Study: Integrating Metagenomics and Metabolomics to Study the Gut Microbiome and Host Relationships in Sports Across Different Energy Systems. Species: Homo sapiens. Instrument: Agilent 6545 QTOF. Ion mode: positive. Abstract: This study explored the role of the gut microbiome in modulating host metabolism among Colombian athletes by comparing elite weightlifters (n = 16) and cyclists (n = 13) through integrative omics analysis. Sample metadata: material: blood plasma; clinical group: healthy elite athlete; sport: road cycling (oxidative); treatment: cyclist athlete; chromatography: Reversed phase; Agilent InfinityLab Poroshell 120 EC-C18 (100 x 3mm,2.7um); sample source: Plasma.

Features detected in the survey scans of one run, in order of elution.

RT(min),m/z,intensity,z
17.98,149.875,2.9e3,-
17.98,114.956,2.5e3,-
17.98,324.792,2.2e3,-
17.98,910.512,2.2e3,-
17.98,899.495,2.1e3,-
17.98,151.871,2.0e3,-
18.00,87.936,4.9e3,-
18.00,811.532,4.1e3,-
18.00,117.091,2.3e3,-
18.00,599.505,2.3e3,-
18.00,148.868,2.0e3,-
18.00,816.546,1.6e3,-
18.00,79.939,1.5e3,-
18.01,252.858,4.8e3,-
18.01,326.788,2.8e3,-
18.01,337.167,2.6e3,-
18.01,872.503,1.5e3,-
18.01,750.556,1.5e3,-
18.03,115.964,3.4e3,-
18.03,502.330,3.0e3,-
18.03,706.586,2.9e3,-
18.03,716.569,2.1e3,-
18.03,907.496,2.1e3,-
18.03,719.577,1.9e3,-
18.03,901.506,1.9e3,-
18.03,101.957,1.7e3,-
18.03,862.545,1.6e3,-
18.03,73.930,1.6e3,-
18.05,865.492,3.2e3,-
18.05,90.933,2.1e3,-
18.05,826.552,1.8e3,-
18.05,734.614,1.7e3,-
18.05,925.496,1.7e3,-
18.05,877.474,1.2e3,-
18.06,593.443,5.3e3,2
18.06,479.334,4.1e3,-
18.06,504.345,2.4e3,-
18.06,909.511,1.9e3,-
18.06,629.377,1.4e3,-
18.08,661.529,3.4e3,1
18.08,74.938,3.4e3,-
18.08,101.948,2.5e3,-
18.08,506.361,2.3e3,-
18.08,215.889,1.6e3,-
18.08,798.655,1.6e3,-
18.08,875.472,1.2e3,-
18.10,864.495,4.0e3,-
18.10,820.619,2.9e3,-
18.10,866.500,2.7e3,1
18.10,102.091,1.7e3,-
18.10,717.596,1.4e3,-
18.11,93.956,3.3e3,-
18.11,68.982,2.6e3,-
18.11,858.494,2.5e3,-
18.11,575.505,1.7e3,-
18.11,321.315,1.6e3,-
18.11,117.959,1.5e3,-
18.11,826.543,1.4e3,-
18.13,96.938,4.3e3,-
18.13,729.635,1.6e3,-
18.13,876.467,1.6e3,-
18.13,91.940,1.5e3,-
18.13,733.588,1.3e3,-
18.15,571.932,2.5e3,-
18.15,103.955,2.0e3,-
18.15,135.117,1.7e3,-
18.15,119.087,1.7e3,-
18.15,406.331,1.5e3,-
18.15,150.026,1.2e3,-
18.15,83.938,1.2e3,-
18.16,75.936,1.8e3,-
18.16,868.517,1.5e3,-
18.16,857.497,1.4e3,-
18.16,149.060,1.4e3,-
18.16,459.302,1.2e3,-
18.16,577.482,1.1e3,-
18.18,370.356,3.6e3,-
18.18,86.941,2.9e3,-
18.18,76.943,2.2e3,-
18.18,83.930,2.1e3,-
18.18,137.964,2.0e3,-
18.18,95.952,1.7e3,-
18.18,887.530,1.6e3,-
18.18,878.477,1.6e3,-
18.19,571.430,3.5e3,1
18.19,222.113,1.5e3,-
18.19,281.248,1.5e3,-
18.19,852.470,1.4e3,-
18.19,575.469,1.3e3,-
18.19,133.930,1.0e3,-
18.21,99.925,4.0e3,-
18.21,80.940,3.4e3,-
18.21,410.763,1.9e3,2
18.21,888.524,1.7e3,1
18.21,842.524,1.5e3,-
18.21,91.930,1.4e3,-
18.21,118.097,1.2e3,-
18.23,619.491,2.1e3,-
18.23,122.054,1.5e3,-
18.24,224.128,4.6e3,-
18.24,140.951,3.2e3,-
18.24,67.935,2.6e3,-
18.24,99.935,1.7e3,-
18.24,866.522,1.7e3,-
18.26,284.295,2.3e3,-
18.26,766.534,2.0e3,-
18.26,184.884,1.8e3,-
18.26,156.890,1.5e3,-
18.26,883.446,1.2e3,-
18.28,84.938,3.1e3,-
18.28,98.972,2.8e3,-
18.28,94.900,1.4e3,-
18.28,343.196,1.3e3,-
18.28,811.552,1.2e3,-
18.28,104.954,1.2e3,-
18.28,200.857,1.1e3,-
18.29,107.049,3.0e3,-
18.29,859.502,2.1e3,-
18.29,398.762,1.1e3,-
18.29,110.914,1.1e3,-
18.31,568.429,4.0e3,1
18.31,319.195,1.4e3,-
18.31,883.435,1.1e3,-
18.31,214.918,1.1e3,-
18.33,744.553,1.4e3,-
18.34,117.935,5.4e3,-
18.34,98.951,2.8e3,-
18.34,866.504,1.7e3,-
18.34,885.444,1.2e3,-
18.34,887.514,1.1e3,-
18.36,907.436,2.3e3,1
18.36,549.417,1.3e3,-
18.36,843.510,1.1e3,-
18.38,884.438,1.1e3,-
18.41,346.009,2.2e3,1
18.41,870.545,1.2e3,-
18.41,157.050,1.0e3,-
18.43,302.019,6.3e3,-
18.43,243.006,1.6e3,-
18.43,174.009,1.3e3,-
18.43,124.956,1.1e3,-
18.43,927.491,1.0e3,-
18.44,396.966,1.2e3,-
18.46,68.943,1.6e3,-
18.48,112.100,2.2e3,-
18.49,184.862,1.2e3,-
18.51,115.978,1.1e3,-
18.51,202.872,1.1e3,-
18.52,102.947,3.3e3,-
18.52,400.936,1.1e3,-
18.56,67.998,1.4e3,-
18.56,302.821,1.1e3,-
18.57,85.963,1.1e3,-
18.61,258.863,1.1e3,-
18.62,80.993,2.1e3,-
18.66,758.619,1.1e3,-
18.67,132.101,1.1e3,-
18.69,124.956,1.0e3,-
18.72,90.904,1.5e3,-
18.74,90.957,2.7e3,-
18.77,108.914,1.1e3,-
18.81,100.932,2.6e3,-
18.81,379.786,1.2e3,-
18.82,251.810,1.5e3,-
18.84,379.833,1.6e3,-
18.84,190.885,1.2e3,-
18.84,83.941,1.1e3,-
18.85,114.948,1.6e3,-
18.85,160.863,1.4e3,-
18.85,207.875,1.2e3,-
18.89,424.831,1.9e3,-
18.89,143.859,1.6e3,-
18.89,330.844,1.1e3,-
18.90,180.888,1.3e3,-
18.90,379.784,1.3e3,-
18.92,451.789,2.7e3,1
18.92,74.953,2.3e3,-
18.92,525.714,1.4e3,-
18.92,97.968,1.1e3,-
18.94,75.974,1.8e3,-
18.95,217.860,1.7e3,-
18.95,89.950,1.6e3,-
18.95,294.793,1.3e3,-
18.97,128.951,7.1e3,-
18.97,480.716,2.2e3,-
18.97,406.791,1.9e3,-
18.97,88.959,1.2e3,-
18.97,75.953,1.1e3,-
18.99,87.944,2.2e3,-
18.99,144.867,1.9e3,-
18.99,316.796,1.5e3,-
18.99,320.791,1.4e3,-
18.99,540.645,1.1e3,-
19.00,408.787,7.1e3,-
19.00,168.925,1.2e3,-
19.00,496.760,1.2e3,-
19.02,363.789,7.0e3,1
19.02,91.948,1.7e3,-
19.02,113.975,1.1e3,-
19.04,235.870,3.5e3,-
19.04,69.934,3.4e3,-
19.04,81.946,2.8e3,-
19.04,101.940,2.3e3,-
19.04,361.793,2.2e3,-
19.04,103.940,2.1e3,-
19.05,96.961,1.8e3,-
19.05,88.982,1.3e3,-
19.05,671.644,1.2e3,-
19.07,73.954,2.9e3,-
19.07,74.936,1.6e3,-
19.07,471.795,1.3e3,-
19.07,347.816,1.1e3,-
19.09,296.808,1.3e3,-
19.09,70.950,1.0e3,-
19.10,107.950,2.2e3,-
19.10,55.949,1.3e3,-
19.10,278.847,1.3e3,-
19.10,71.962,1.2e3,-
19.10,68.943,1.1e3,-
19.12,118.943,5.0e3,-
19.14,262.857,1.6e3,-
19.14,83.930,1.4e3,-
19.14,89.959,1.4e3,-
19.14,131.974,1.4e3,-
19.14,365.790,1.2e3,-
19.18,115.962,1.4e3,-
19.20,223.871,1.2e3,-
19.20,189.865,1.2e3,-
19.25,95.952,1.2e3,-
19.27,307.799,1.3e3,-
19.28,409.788,1.3e3,-
19.32,195.875,1.6e3,-
19.33,99.967,6.6e3,-
19.33,90.974,2.5e3,-
19.33,159.854,1.4e3,-
19.33,79.006,1.1e3,-
19.35,81.946,3.0e3,-
19.35,55.942,1.7e3,-
19.37,162.877,3.9e3,-
19.37,284.807,1.3e3,-
19.37,324.802,1.3e3,-
19.37,116.947,1.2e3,-
19.38,112.956,2.7e3,-
19.38,236.876,2.0e3,-
19.38,70.950,1.4e3,-
19.38,170.867,1.3e3,-
19.40,318.792,6.5e3,-
19.40,86.937,2.9e3,-
19.40,334.836,2.3e3,-
19.40,244.867,1.7e3,-
19.40,478.767,1.1e3,-
19.42,172.862,7.3e3,-
19.42,91.955,3.4e3,-
19.42,82.938,1.8e3,-
19.42,178.922,1.8e3,-
19.42,177.884,1.5e3,-
19.42,88.968,1.3e3,-
19.43,208.883,4.3e3,-
19.43,178.872,3.3e3,-
19.43,74.945,1.8e3,-
19.43,230.889,1.6e3,-
19.43,613.636,1.5e3,-
19.43,73.969,1.4e3,-
19.43,53.939,1.4e3,-
19.43,174.900,1.0e3,-
19.45,97.953,7.4e3,-
19.45,179.880,6.7e3,-
19.45,206.917,4.2e3,-
19.45,79.942,3.0e3,-
19.45,202.872,1.4e3,-
19.47,218.867,6.5e3,-
19.47,177.864,4.3e3,-
19.47,67.935,2.0e3,-
19.47,97.969,1.3e3,-
19.48,161.870,5.9e3,-
19.48,100.948,4.0e3,-
19.48,109.944,1.9e3,-
19.48,312.802,1.9e3,-
19.48,507.723,1.2e3,-
19.48,318.811,1.1e3,-
19.48,453.728,1.1e3,-
19.48,320.791,1.1e3,-
19.48,190.899,1.1e3,-
19.50,188.877,2.1e3,-
19.50,180.888,1.7e3,-
19.50,201.865,1.4e3,-
19.50,364.794,1.2e3,-
19.52,509.719,3.9e3,-
19.52,56.942,3.5e3,-
19.52,122.964,1.6e3,-
19.52,83.941,1.6e3,-
19.52,74.936,1.6e3,-
19.52,197.890,1.5e3,-
19.52,80.940,1.4e3,-
19.52,222.113,1.1e3,-
19.53,115.943,3.4e3,-
19.53,196.882,2.8e3,-
19.53,81.955,2.7e3,-
19.53,96.938,2.1e3,-
19.53,101.949,1.9e3,-
19.53,81.963,1.5e3,-
19.53,435.719,1.2e3,-
19.55,496.711,1.3e3,-
19.56,113.975,1.9e3,-
19.56,140.951,1.7e3,-
19.56,111.968,1.4e3,-
19.56,568.640,1.1e3,-
19.58,87.924,6.7e3,-
19.58,73.938,6.5e3,-
19.58,130.966,3.8e3,-
19.58,97.933,2.5e3,-
19.58,480.765,2.1e3,-
19.58,216.872,1.4e3,-
19.58,88.968,1.1e3,-
19.60,91.948,1.9e3,-
19.60,70.951,1.6e3,-
19.60,141.958,1.2e3,-
19.61,70.958,1.7e3,-
19.63,217.860,1.1e3,-
19.63,118.954,1.1e3,-
19.65,106.952,1.4e3,-
19.70,116.947,1.1e3,-
19.71,88.942,2.1e3,-
19.73,118.098,1.6e3,-
19.76,170.914,1.8e3,-
19.81,74.937,1.7e3,-
19.83,118.954,1.1e3,-
19.86,99.976,2.2e3,-
19.91,122.054,1.2e3,-
20.01,152.904,1.2e3,-
20.03,105.945,1.4e3,-
20.09,57.935,1.1e3,-
20.09,167.917,1.0e3,-
20.13,80.993,1.7e3,-
20.13,79.006,1.2e3,-
20.13,193.930,1.1e3,-
20.14,96.961,1.6e3,-
20.21,381.297,1.0e3,-
20.32,102.013,1.6e3,-
20.34,98.984,1.3e3,-
20.36,165.054,1.4e3,-
20.36,93.070,1.2e3,-
20.41,67.999,1.9e3,-
20.46,121.064,1.7e3,-
20.47,100.944,1.2e3,-
20.52,235.870,1.1e3,-
20.54,118.098,1.2e3,-
20.59,161.869,1.1e3,-
20.74,91.955,1.2e3,-
20.74,137.964,1.2e3,-
20.77,79.006,1.1e3,-
20.80,222.112,2.0e3,-
20.80,72.984,1.2e3,-
20.92,363.788,1.4e3,-
20.92,100.950,1.2e3,-
20.92,162.877,1.2e3,-
20.92,118.098,1.2e3,-
20.95,112.099,1.2e3,-
20.97,102.013,1.3e3,-
20.98,156.974,1.8e3,-
21.02,122.054,2.0e3,-
21.08,100.945,1.3e3,-
21.13,101.940,1.3e3,-
21.13,230.889,1.2e3,-
21.13,88.941,1.1e3,-
21.17,96.938,1.2e3,-
21.20,161.870,1.3e3,-
21.21,83.930,1.4e3,-
21.25,58.998,1.1e3,-
21.38,69.934,1.1e3,-
21.50,90.957,1.7e3,-
21.50,77.039,1.2e3,-
21.51,79.007,1.1e3,-
21.56,107.950,1.5e3,-
21.66,100.949,1.1e3,-
21.68,98.984,1.4e3,-
21.78,225.132,1.2e3,-
